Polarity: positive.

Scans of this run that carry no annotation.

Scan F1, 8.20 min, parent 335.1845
Peak m/z, RelativeIntensity
335.1833, 100
317.1737, 47
271.1688, 35
303.1575, 27
119.0854, 26
289.1791, 26
107.0855, 24
299.1636, 21
171.1163, 21
95.0856, 21
93.0697, 20
159.1166, 19
317.2112, 18
81.0700, 18
109.0646, 18
121.1011, 16
173.0959, 16
187.1112, 16
133.1011, 16
123.0799, 16
109.1010, 16
201.1271, 16
151.0755, 16
135.0801, 15
257.1534, 15
145.1006, 15
105.0694, 14
173.1319, 14

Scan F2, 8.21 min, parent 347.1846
Peak m/z, RelativeIntensity
347.1835, 100
329.1734, 39
301.1792, 25
283.1688, 21
311.1633, 15
107.0854, 15
133.1009, 12
81.0699, 12
159.1166, 12
269.1528, 12
287.1635, 12
131.0853, 12
119.0852, 12
171.1165, 12
157.1009, 11
105.0698, 11
145.1008, 11
93.0698, 11
95.0854, 10
161.0957, 10
187.1110, 10
285.1480, 10
217.1223, 10
129.0179, 10
329.2104, 10
121.1009, 9
135.0802, 9
153.0910, 9

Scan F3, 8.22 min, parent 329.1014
Peak m/z, RelativeIntensity
329.1013, 100
313.0696, 16
165.0544, 15
299.0544, 12
219.0650, 11
295.0593, 9
296.0671, 9
314.0779, 8
181.0493, 5
95.0490, 4
167.0707, 4
311.1634, 3
283.1689, 3
149.0598, 2
155.0706, 2
268.0719, 2
217.0496, 2
107.0853, 2
93.0697, 2
271.0590, 2
119.0854, 2
267.0658, 2
121.0646, 2
81.0697, 2
269.1532, 2
133.1009, 1
95.0853, 1
157.1011, 1

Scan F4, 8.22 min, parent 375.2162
Peak m/z, RelativeIntensity
375.2154, 100
357.2054, 46
119.0851, 27
107.0853, 27
357.1677, 27
157.1010, 25
145.1004, 25
339.1952, 24
95.0855, 24
105.0697, 21
109.0644, 21
177.0908, 19
121.1009, 19
93.0699, 18
81.0698, 18
143.0852, 18
95.0490, 18
149.0958, 18
329.1743, 18
173.0957, 18
109.1010, 17
161.0957, 17
131.0853, 16
159.0804, 16
175.1117, 16
191.1060, 16
123.0799, 16
135.0804, 16

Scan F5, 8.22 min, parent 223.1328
Peak m/z, RelativeIntensity
223.1324, 100
107.0854, 33
163.1116, 30
125.0959, 20
181.1220, 20
205.1219, 18
121.1010, 16
177.1271, 15
159.1166, 14
145.1009, 13
135.1165, 13
95.0854, 13
119.0853, 12
83.0854, 12
149.0593, 11
97.0283, 10
165.0908, 10
93.0698, 10
81.0698, 9
137.0958, 9
109.1009, 8
109.0645, 8
135.0799, 8
149.0962, 8
121.0646, 7
83.0493, 7
105.0695, 7
123.0803, 7

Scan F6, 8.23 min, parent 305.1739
Peak m/z, RelativeIntensity
305.1732, 100
287.1637, 47
259.1687, 30
245.1524, 24
159.1168, 22
119.0854, 21
247.1328, 21
227.1427, 19
133.1010, 18
145.1013, 18
107.0854, 17
187.1116, 16
131.0851, 16
109.0646, 16
157.1011, 16
185.1322, 16
203.1071, 16
241.1590, 15
199.1483, 15
269.1528, 14
161.0959, 14
173.1321, 14
105.0698, 14
171.1165, 14
123.0804, 14
201.1272, 13
109.1011, 13
121.1012, 13

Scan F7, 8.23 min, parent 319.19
Peak m/z, RelativeIntensity
319.1892, 100
135.0802, 63
301.1787, 54
159.1166, 45
121.0648, 43
273.1844, 42
105.0697, 39
153.0908, 37
81.0699, 36
283.1682, 35
133.1008, 35
119.0854, 33
301.1427, 32
181.0855, 31
137.0593, 30
93.0700, 30
107.0853, 29
165.0100, 28
171.1167, 28
157.1010, 27
163.0751, 26
145.1007, 26
255.1740, 26
129.0180, 25
273.1486, 23
95.0854, 23
121.1008, 23
149.0958, 22

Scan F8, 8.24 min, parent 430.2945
Peak m/z, RelativeIntensity
430.2945, 100
96.0806, 90
112.0755, 88
109.0646, 16
95.0490, 15
93.0698, 14
107.0854, 11
81.0335, 11
121.0646, 10
124.0755, 10
119.0854, 10
121.1010, 9
81.0699, 9
95.0854, 8
109.1010, 8
126.0911, 7
94.0649, 7
91.0541, 7
81.0573, 7
105.0698, 6
79.0543, 6
412.2838, 6
145.1008, 6
133.1009, 6
135.0801, 6
147.1165, 5
108.0806, 5
394.2735, 5

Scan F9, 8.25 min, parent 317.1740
Peak m/z, RelativeIntensity
317.1735, 100
299.1633, 43
271.1688, 29
161.0964, 20
107.0852, 16
257.1542, 16
239.1425, 14
93.0699, 14
145.1008, 14
157.1010, 14
253.1583, 14
95.0855, 13
121.1010, 13
299.1997, 13
105.0697, 12
135.0803, 12
171.1165, 12
159.1169, 12
119.0852, 11
133.1010, 11
173.0963, 11
95.0490, 11
187.1119, 11
131.0856, 11
197.1323, 11
81.0698, 11
281.1534, 10
271.2045, 10

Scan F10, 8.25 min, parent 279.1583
Peak m/z, RelativeIntensity
279.1581, 100
261.1472, 60
149.0232, 54
233.1529, 41
159.1167, 34
219.1376, 31
215.1425, 30
107.0852, 29
187.1112, 29
173.1328, 29
121.1008, 26
205.1216, 24
243.1383, 24
109.1011, 24
133.1010, 23
145.1013, 23
261.2061, 23
187.1474, 23
105.0696, 22
95.0853, 22
201.1270, 21
119.0854, 21
97.0646, 20
93.0696, 19
247.1326, 19
219.1924, 18
95.0490, 18
173.0960, 18

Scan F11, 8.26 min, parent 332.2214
Peak m/z, RelativeIntensity
85.0648, 100
332.2216, 98
248.1641, 68
230.1536, 18
314.2112, 8
231.1378, 2
290.2110, 2
315.1585, 2
314.1786, 2
99.0440, 2
162.1276, 2
297.1490, 2
81.0698, 2
145.1012, 2
93.0697, 2
286.1848, 2

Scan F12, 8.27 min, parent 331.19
Peak m/z, RelativeIntensity
331.1887, 100
313.1787, 34
271.1689, 17
285.1845, 15
105.0698, 15
159.0803, 13
81.0699, 13
107.0853, 13
157.1010, 12
111.0439, 12
313.1416, 12
229.1219, 12
133.1008, 12
119.0857, 12
271.1370, 12
295.1695, 12
267.1704, 11
109.0645, 11
267.1404, 11
225.1276, 11
171.1168, 11
143.0856, 11
185.0960, 10
131.0853, 10
145.1010, 10
159.1168, 10
83.0491, 10
121.1010, 10

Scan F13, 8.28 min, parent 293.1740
Peak m/z, RelativeIntensity
293.1729, 100
275.1635, 66
119.0856, 43
107.0854, 43
95.0855, 42
121.1009, 37
173.1326, 34
133.1010, 34
145.1009, 33
159.1169, 32
81.0698, 32
247.1682, 31
109.0648, 31
149.0957, 30
109.1010, 30
123.0799, 29
93.0696, 28
257.1531, 28
247.1325, 28
187.1118, 27
135.0806, 27
155.1068, 26
233.1523, 25
229.1587, 25
147.1167, 25
275.1279, 25
131.0857, 25
173.0962, 25

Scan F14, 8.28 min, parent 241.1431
Peak m/z, RelativeIntensity
121.1010, 100
135.1166, 100
241.1420, 59
205.1221, 57
163.1115, 51
107.0854, 47
223.1323, 46
125.0959, 45
181.1220, 33
177.1271, 31
109.1010, 29
119.0853, 22
95.0854, 19
145.1009, 18
123.0803, 18
93.0696, 16
159.1167, 16
163.1480, 16
133.1010, 16
223.1669, 14
153.1271, 14
165.0912, 13
99.0439, 13
81.0700, 12
195.1376, 11
181.0864, 11
105.0696, 10
205.1579, 9

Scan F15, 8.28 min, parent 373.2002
Peak m/z, RelativeIntensity
373.1990, 100
355.1904, 22
95.0855, 11
327.1941, 11
337.1779, 11
81.0699, 10
121.0644, 10
119.0858, 10
309.1841, 10
145.1010, 9
121.1009, 9
107.0855, 9
105.0697, 9
173.0962, 9
89.1072, 9
97.0648, 9
195.1169, 8
109.0648, 8
159.1171, 8
157.1008, 8
183.1169, 8
229.1219, 8
133.1012, 7
169.1018, 7
355.1527, 6
111.0807, 5
93.0698, 4
147.0801, 4

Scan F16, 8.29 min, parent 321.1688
Peak m/z, RelativeIntensity
321.1675, 100
303.1583, 24
303.1946, 18
275.1638, 16
257.1538, 15
125.0960, 15
119.0855, 14
107.0854, 13
261.1482, 12
159.1163, 12
123.0802, 11
133.1013, 11
275.2003, 11
95.0853, 11
121.1010, 11
109.0648, 10
243.1377, 10
285.1482, 10
173.1320, 10
115.0391, 10
81.0699, 10
145.1008, 9
85.0648, 9
147.1166, 9
215.1435, 9
285.1844, 9
173.0959, 9
161.0959, 9

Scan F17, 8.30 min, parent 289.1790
Peak m/z, RelativeIntensity
289.1786, 100
271.1689, 70
229.1587, 25
243.1379, 25
243.1745, 23
271.1326, 23
145.1006, 21
119.0853, 21
213.1269, 21
173.0964, 21
229.1220, 19
157.1014, 17
185.1327, 17
211.1481, 17
105.0696, 16
183.1168, 16
187.1116, 16
107.0852, 16
171.1164, 16
133.1008, 16
161.0959, 16
231.1372, 16
121.1007, 16
149.0961, 15
169.1008, 15
95.0854, 15
201.1276, 14
159.1166, 14

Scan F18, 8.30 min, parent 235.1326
Peak m/z, RelativeIntensity
235.1323, 100
161.0960, 56
203.1064, 34
175.1116, 27
133.1010, 22
165.1100, 22
119.0853, 20
199.1478, 20
217.1220, 20
147.0803, 16
147.1165, 14
189.1275, 13
107.0852, 13
217.1582, 13
179.0704, 12
157.1013, 11
105.0699, 11
143.0854, 11
147.0439, 10
121.0644, 10
177.0908, 9
131.0854, 9
95.0854, 9
175.1483, 9
159.1167, 9
163.0752, 9
121.1009, 9
135.0804, 9

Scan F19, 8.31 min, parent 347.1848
Peak m/z, RelativeIntensity
347.1838, 100
329.1740, 34
283.1686, 19
301.1792, 17
287.1640, 17
311.1636, 12
135.0803, 11
119.0855, 11
109.0647, 11
93.0699, 11
107.0855, 11
157.1011, 11
159.1170, 10
171.1167, 10
105.0697, 10
133.1009, 10
95.0857, 10
145.1013, 10
161.0960, 9
83.0491, 9
329.2109, 9
109.1011, 9
269.1533, 9
203.1063, 9
173.0961, 9
147.1166, 8
163.0751, 8
255.1737, 8

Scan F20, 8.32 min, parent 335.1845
Peak m/z, RelativeIntensity
335.1835, 100
317.1740, 47
271.1689, 34
299.1637, 25
289.1793, 23
119.0854, 23
93.0698, 21
109.1008, 20
133.1009, 20
317.2096, 20
147.1160, 19
275.1635, 19
145.1010, 19
123.0800, 18
159.1163, 18
303.1570, 18
149.0958, 18
107.0855, 18
121.1012, 17
173.1326, 17
157.1008, 16
173.0964, 16
201.1272, 16
229.1582, 15
105.0697, 15
109.0647, 15
171.1165, 15
161.0960, 15

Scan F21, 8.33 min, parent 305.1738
Peak m/z, RelativeIntensity
305.1735, 100
151.0752, 79
109.0646, 79
287.1634, 56
259.1691, 31
245.1531, 23
287.2000, 21
107.0854, 20
159.1166, 19
241.1587, 18
145.1009, 18
269.1535, 18
247.1321, 17
171.1172, 16
119.0852, 16
185.1319, 15
175.1114, 15
173.1328, 15
227.1424, 15
229.1221, 14
157.1012, 14
161.0957, 14
93.0696, 14
133.1006, 13
199.1483, 13
95.0856, 13
81.0699, 13
83.0492, 13

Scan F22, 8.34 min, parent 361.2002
Peak m/z, RelativeIntensity
361.1994, 100
343.1901, 33
93.0698, 22
133.1011, 21
107.0852, 21
129.0180, 19
119.0852, 19
121.1008, 17
109.1010, 17
343.1523, 17
325.1778, 16
343.2296, 16
157.1012, 16
171.1167, 15
135.0803, 15
95.0854, 15
109.0646, 15
173.0961, 14
105.0699, 13
95.0488, 13
297.1854, 13
145.1010, 13
159.1165, 12
131.0852, 12
315.1574, 12
315.1951, 12
283.1684, 12
255.1379, 12

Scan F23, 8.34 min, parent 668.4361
Peak m/z, RelativeIntensity
668.4365, 100
88.0392, 20
650.4258, 14
121.1011, 10
298.2007, 8
107.0853, 7
111.0803, 6
280.1906, 5
119.0855, 5
93.0697, 4
133.1008, 4
135.1167, 4
175.1479, 4
137.0956, 4
155.1068, 3
109.1011, 3
161.0963, 3
85.0649, 3
147.1169, 3
632.4164, 3
624.4459, 3
95.0855, 3
145.1012, 3
81.0699, 3
149.0962, 3
125.0959, 2
113.0595, 2
135.0805, 2

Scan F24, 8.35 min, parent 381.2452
Peak m/z, RelativeIntensity
381.2468, 100
121.1012, 16
81.0698, 14
93.0698, 14
95.0853, 13
107.0851, 12
119.0853, 12
79.0543, 12
177.1268, 12
133.1010, 11
145.1009, 10
105.0697, 10
205.1591, 9
109.1009, 9
121.0645, 9
161.0955, 9
109.0647, 8
159.1174, 8
131.0856, 8
97.0648, 8
171.1169, 8
83.0492, 7
187.1486, 7
149.0964, 6
147.0803, 6
161.1330, 6
91.0541, 6
139.1123, 6

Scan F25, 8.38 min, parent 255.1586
Peak m/z, RelativeIntensity
195.1377, 100
109.1011, 17
139.0751, 12
149.1323, 12
151.1479, 12
167.1428, 9
255.1587, 9
137.0959, 6
95.0854, 5
125.0959, 4
191.1429, 4
135.0802, 4
193.1584, 4
111.0803, 3
107.0853, 3
153.0907, 3
175.1479, 3
123.1166, 2
151.1116, 2
237.1481, 2
83.0855, 2
135.1166, 2
123.0803, 2
199.0961, 2
177.1271, 2
121.1008, 1
119.0853, 1
93.0699, 1

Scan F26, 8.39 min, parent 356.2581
Peak m/z, RelativeIntensity
325.2155, 100
356.2578, 66
327.2312, 22
339.2318, 22
145.1009, 8
211.1479, 7
223.1482, 6
225.1638, 6
197.1323, 6
95.0854, 6
81.0698, 5
183.1164, 5
171.1164, 5
219.1378, 5
185.1324, 4
309.2206, 4
195.1167, 4
159.1159, 4
199.1476, 4
119.0853, 4
321.2166, 3
277.1935, 3
237.1644, 3
209.1328, 3
93.0696, 3
133.1008, 3
233.1524, 3
235.1483, 2

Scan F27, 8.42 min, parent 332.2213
Peak m/z, RelativeIntensity
248.1641, 100
332.2214, 90
85.0648, 70
230.1535, 10
314.2105, 7
162.1274, 7
290.2104, 2
231.1376, 2
114.0912, 1
286.1810, 1
180.1375, 1
203.1431, 1
145.1010, 1

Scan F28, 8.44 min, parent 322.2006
Peak m/z, RelativeIntensity
287.1633, 100
305.1736, 27
322.2004, 10
227.1425, 8
187.1115, 8
119.0854, 7
269.1533, 7
241.1583, 6
83.0492, 5
173.0961, 5
189.1268, 4
105.0699, 4
259.1691, 3
171.1163, 2
214.1594, 2
199.1478, 2
247.1324, 2
161.0959, 2
175.1116, 2
159.1162, 2
205.1222, 2
95.0853, 2
245.1525, 2
229.1816, 2
123.0802, 2
305.1396, 2
107.0854, 1
190.1225, 1

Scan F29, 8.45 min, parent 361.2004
Peak m/z, RelativeIntensity
361.1997, 100
127.0387, 64
343.1900, 16
329.1735, 14
145.1009, 12
297.1846, 12
269.1537, 12
325.1794, 11
273.1117, 10
107.0854, 10
315.1944, 10
343.1526, 10
119.0853, 10
129.0181, 9
159.1167, 9
171.1166, 9
133.1011, 9
93.0698, 9
99.0439, 9
135.0802, 8
157.1013, 8
81.0698, 8
109.0647, 8
95.0853, 7
147.1164, 7
301.1788, 7
199.1115, 7
109.1012, 7

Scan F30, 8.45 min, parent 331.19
Peak m/z, RelativeIntensity
331.1889, 100
313.1790, 30
285.1837, 17
295.1686, 14
271.1690, 14
313.1421, 13
267.1741, 13
107.0854, 12
145.1013, 12
165.0544, 12
157.1009, 12
197.1327, 11
135.0805, 11
81.0699, 11
93.0697, 10
183.1164, 10
133.1011, 10
131.0856, 10
147.0802, 10
159.1168, 9
95.0853, 9
187.1114, 9
171.1171, 9
121.1009, 9
161.0959, 9
105.0697, 9
229.1226, 9
185.1320, 8

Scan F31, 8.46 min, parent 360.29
Peak m/z, RelativeIntensity
360.2887, 100
342.2090, 4
95.0852, 4
319.1531, 4
115.0864, 3
319.1896, 3
85.0647, 3
93.0697, 3
107.0852, 3
121.0281, 3
163.0754, 3
343.1528, 3
119.0853, 3
125.0963, 3
311.1483, 3
183.1156, 3
342.1727, 3
187.1111, 2
135.0804, 2
161.0961, 2
343.1899, 2
297.1502, 2
205.1234, 2
111.0804, 2
121.0648, 2
163.1115, 2
282.1572, 2
109.0644, 2

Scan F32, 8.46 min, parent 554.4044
Peak m/z, RelativeIntensity
554.4045, 100
536.3937, 21
518.3833, 16
312.2160, 12
156.1019, 11
462.3569, 8
444.3470, 8
238.1798, 8
95.0854, 7
500.3721, 6
480.3685, 5
294.2051, 5
110.0964, 3
138.0912, 3
284.2213, 2
102.0548, 2
107.0854, 2
147.1165, 2
121.1009, 2
119.0853, 2
220.1696, 2
426.3358, 2
133.1010, 2
81.0699, 2
123.0801, 2
266.2123, 2
93.0700, 2
105.0698, 1

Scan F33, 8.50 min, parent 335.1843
Peak m/z, RelativeIntensity
335.1830, 100
317.1736, 48
271.1689, 35
299.1630, 32
107.0853, 32
257.1531, 28
109.1009, 27
133.1007, 26
95.0854, 25
135.0800, 24
159.1165, 23
119.0853, 23
81.0699, 23
317.2110, 22
93.0695, 22
289.1796, 21
145.1008, 21
121.1012, 21
157.1010, 20
105.0699, 20
109.0646, 20
123.0803, 20
161.0961, 20
83.0491, 19
187.1115, 19
95.0489, 19
173.1321, 18
299.1992, 17

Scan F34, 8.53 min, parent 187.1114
Peak m/z, RelativeIntensity
187.1115, 100
155.0854, 77
91.0541, 69
88.0214, 20
129.0697, 13
109.0645, 11
159.0804, 10
115.0540, 9
159.1167, 8
145.1011, 8
131.0856, 6
153.0696, 5
121.0647, 4
95.0854, 4
81.0699, 3
83.0854, 3
157.1008, 3
172.0879, 2
79.0543, 2
105.0695, 2
144.0572, 1
116.9511, 1
118.9673, 1
123.0803, 1
163.9404, 1
145.0651, 1
143.0853, 1
154.0779, 1

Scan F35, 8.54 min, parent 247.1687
Peak m/z, RelativeIntensity
247.1690, 100
187.1479, 63
109.0647, 56
229.1584, 56
205.1585, 54
159.1168, 52
211.1479, 48
131.0854, 43
105.0697, 41
81.0699, 41
155.0854, 36
145.1009, 33
107.0853, 29
147.1167, 29
169.1008, 29
157.1011, 29
93.0697, 26
199.1479, 24
83.0492, 24
119.0853, 24
133.1010, 23
229.1229, 21
95.0854, 21
171.1165, 20
177.1271, 19
109.1010, 18
183.1163, 18
121.1010, 17

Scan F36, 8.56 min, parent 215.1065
Peak m/z, RelativeIntensity
215.1066, 100
91.0542, 51
117.0699, 33
155.0854, 28
187.1110, 22
197.0595, 20
95.0853, 20
159.1168, 17
197.0958, 17
81.0699, 16
109.1008, 16
183.0809, 16
155.0699, 16
173.0961, 15
197.1319, 15
105.0695, 15
141.0695, 14
169.1013, 14
119.0856, 13
109.0645, 13
133.1005, 11
171.1165, 8
83.0854, 7
123.0801, 7
143.0855, 7
159.0807, 7
85.0647, 7
105.0331, 6

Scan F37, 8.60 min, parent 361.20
Peak m/z, RelativeIntensity
361.1989, 100
343.1899, 24
297.1842, 17
157.1008, 17
129.0178, 16
343.1514, 15
133.1012, 15
315.1943, 15
109.0647, 15
325.1786, 14
119.0854, 14
105.0698, 14
145.1010, 14
95.0854, 14
93.0698, 13
343.2265, 13
123.0801, 13
187.1123, 12
121.1011, 12
213.1273, 12
171.1168, 12
81.0698, 11
147.1168, 11
159.1166, 10
161.1322, 10
109.1013, 10
107.0855, 10
243.1369, 10

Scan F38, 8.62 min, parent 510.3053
Peak m/z, RelativeIntensity
492.2948, 100
474.2839, 94
510.3049, 58
121.0646, 56
456.2738, 47
93.0698, 44
107.0854, 35
135.0802, 34
438.2641, 29
153.0907, 27
159.1167, 25
119.0853, 24
187.1115, 23
105.0698, 23
81.0700, 22
145.1010, 20
95.0854, 20
133.1010, 20
163.0751, 20
91.0541, 18
131.0853, 17
121.1011, 16
137.0961, 15
109.1010, 15
171.1167, 15
205.1220, 15
102.0549, 14
213.1265, 13

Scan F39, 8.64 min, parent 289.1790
Peak m/z, RelativeIntensity
289.1790, 100
271.1689, 74
151.0751, 51
159.1163, 19
145.1008, 17
231.1372, 17
133.1009, 16
243.1737, 16
109.0647, 15
119.0852, 15
229.1578, 15
187.1118, 15
157.1010, 15
171.1168, 15
85.0283, 14
213.1264, 13
271.1336, 13
185.1326, 13
187.1475, 13
173.1320, 13
229.1214, 13
253.1577, 12
173.0955, 12
161.0958, 12
107.0854, 12
131.0850, 11
123.0800, 11
135.0803, 11

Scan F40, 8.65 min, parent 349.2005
Peak m/z, RelativeIntensity
349.1992, 100
331.1897, 43
313.1790, 35
285.1841, 32
113.0595, 31
107.0853, 30
303.1946, 28
121.1011, 27
95.0854, 25
145.1009, 25
159.1170, 25
109.1011, 25
109.0647, 23
271.1679, 22
119.0851, 21
133.1007, 21
157.1014, 20
123.0800, 20
171.1164, 20
187.1117, 20
81.0697, 19
173.1326, 18
331.1526, 18
229.1224, 18
173.0959, 17
135.0801, 17
175.1116, 16
267.1739, 16

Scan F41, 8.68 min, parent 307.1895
Peak m/z, RelativeIntensity
99.0439, 100
307.1889, 82
289.1792, 29
107.0853, 22
261.1845, 19
95.0852, 18
109.1011, 17
271.1690, 17
159.1163, 16
121.1010, 16
205.1218, 16
93.0697, 16
145.1005, 15
149.0963, 14
249.1470, 14
119.0851, 14
133.1007, 14
243.1732, 14
173.1322, 13
173.0957, 13
229.1590, 13
109.0647, 12
111.0800, 12
187.1118, 12
163.1113, 12
289.1432, 12
123.0801, 12
112.1118, 12

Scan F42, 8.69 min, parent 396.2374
Peak m/z, RelativeIntensity
83.0492, 100
165.0909, 91
95.0490, 48
139.1115, 39
121.1009, 34
95.0854, 33
179.1428, 32
378.2275, 26
396.2364, 19
137.0958, 18
123.0803, 17
107.0855, 16
163.1115, 15
93.0697, 12
140.1064, 11
143.0701, 11
361.2018, 11
161.0957, 10
115.0752, 10
119.0854, 8
343.1903, 8
285.1843, 8
97.0648, 8
109.1011, 8
315.1960, 7
133.1009, 7
81.0699, 7
156.1381, 7

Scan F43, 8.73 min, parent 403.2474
Peak m/z, RelativeIntensity
95.0854, 100
133.1009, 87
169.0858, 56
403.2481, 56
107.0856, 51
105.0699, 50
119.0856, 47
137.0959, 47
109.1009, 47
151.0755, 42
385.1946, 40
147.0803, 39
123.0801, 36
161.1322, 36
95.0490, 35
93.0698, 34
81.0699, 33
145.1009, 33
385.2374, 32
109.0646, 31
177.0910, 31
159.1173, 30
159.0806, 30
121.0644, 28
371.1848, 27
149.0961, 26
135.0802, 26
157.1010, 26

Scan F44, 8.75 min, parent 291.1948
Peak m/z, RelativeIntensity
291.1944, 100
273.1842, 100
215.1429, 66
97.0646, 32
133.1010, 26
173.1322, 25
177.0905, 24
273.1487, 24
171.1166, 24
189.1275, 24
157.1010, 24
105.0698, 22
175.1121, 22
109.0646, 21
233.1529, 21
231.1387, 21
107.0854, 20
151.0750, 20
149.0957, 20
145.1012, 19
119.0854, 18
131.0852, 18
93.0697, 18
245.1522, 18
185.1319, 17
111.0801, 17
213.1270, 17
159.1168, 17

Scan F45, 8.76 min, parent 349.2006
Peak m/z, RelativeIntensity
349.1989, 100
331.1894, 72
313.1787, 44
285.1839, 39
107.0855, 28
135.0802, 26
133.1009, 24
271.1687, 24
81.0699, 22
95.0851, 21
109.0647, 21
119.0855, 21
303.1951, 20
105.0698, 19
121.1009, 19
145.1009, 19
109.1010, 18
175.1114, 18
93.0698, 18
173.1323, 18
173.0963, 17
157.1011, 17
171.1165, 17
187.1111, 16
159.1165, 16
185.1321, 16
267.1738, 16
131.0854, 16

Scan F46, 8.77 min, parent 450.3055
Peak m/z, RelativeIntensity
450.3059, 100
256.2631, 95
274.2735, 65
432.2953, 26
339.2762, 23
298.2736, 23
95.0854, 16
316.2842, 16
102.0548, 14
81.0699, 14
414.2839, 13
226.2523, 12
238.2526, 12
109.1010, 9
83.0856, 9
158.0449, 8
280.2627, 8
141.0183, 7
85.0283, 7
97.1009, 6
227.1279, 5
218.0659, 5
97.0283, 5
112.1119, 5
212.2375, 4
113.0228, 4
415.2419, 4
126.0547, 4

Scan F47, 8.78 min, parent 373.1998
Peak m/z, RelativeIntensity
373.1985, 100
355.1897, 24
119.0851, 11
133.1008, 8
135.0801, 8
329.2080, 8
95.0855, 8
225.1266, 7
145.1010, 7
109.0647, 7
81.0698, 6
159.0807, 6
183.1172, 6
109.1011, 6
121.1013, 6
93.0698, 6
107.0853, 6
327.1945, 6
185.1326, 6
355.2265, 4
211.1113, 4
123.0802, 4
97.0647, 4
313.1806, 4
105.0697, 4
187.1110, 4
229.1227, 4
157.1007, 4

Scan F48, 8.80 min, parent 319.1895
Peak m/z, RelativeIntensity
319.1890, 100
301.1785, 50
107.0853, 29
145.1010, 26
129.0179, 23
273.1852, 23
105.0700, 21
133.1013, 20
157.1013, 20
283.1687, 20
93.0696, 19
171.1167, 19
119.0853, 17
185.1331, 17
301.1417, 17
187.1119, 16
173.1325, 16
159.1167, 15
241.1580, 15
255.1376, 15
95.0854, 15
255.1739, 15
259.1679, 15
157.0494, 14
175.1120, 14
121.1010, 14
161.0958, 14
259.1325, 14

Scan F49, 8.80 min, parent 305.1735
Peak m/z, RelativeIntensity
305.1732, 100
287.1636, 51
113.0595, 43
245.1531, 28
114.0629, 26
159.1164, 26
145.1010, 24
109.0647, 24
259.1686, 23
119.0853, 23
107.0854, 21
227.1421, 18
175.1111, 18
241.1592, 16
105.0696, 16
199.1470, 16
185.1321, 16
81.0696, 16
161.0954, 15
95.0854, 15
121.1011, 15
173.1325, 15
203.1063, 15
269.1531, 14
287.1996, 14
129.0179, 14
171.1168, 14
157.1011, 14

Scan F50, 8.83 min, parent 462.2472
Peak m/z, RelativeIntensity
462.2527, 100
444.2379, 63
318.1690, 21
300.1588, 20
147.1167, 13
426.2255, 13
173.1327, 11
107.0853, 8
95.0853, 6
81.0697, 6
105.0699, 6
187.1483, 6
282.1482, 6
145.1008, 6
149.1323, 5
93.0696, 5
171.1159, 5
408.2173, 5
131.0851, 5
161.0959, 5
135.1167, 5
121.1012, 5
204.0655, 4
119.0852, 4
114.0185, 4
109.0646, 3
154.0497, 3
159.1171, 3

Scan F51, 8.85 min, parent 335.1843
Peak m/z, RelativeIntensity
335.1824, 100
317.1739, 44
109.1011, 29
119.0851, 27
107.0854, 27
145.1008, 26
159.1165, 26
93.0697, 26
95.0854, 25
271.1684, 25
121.1013, 24
289.1786, 23
133.1010, 22
257.1537, 22
109.0644, 22
81.0699, 20
299.1635, 20
317.2118, 20
171.1165, 19
149.0960, 19
173.1319, 18
299.2004, 18
157.1013, 17
229.1591, 17
123.0804, 17
95.0488, 17
151.0753, 16
303.1581, 16
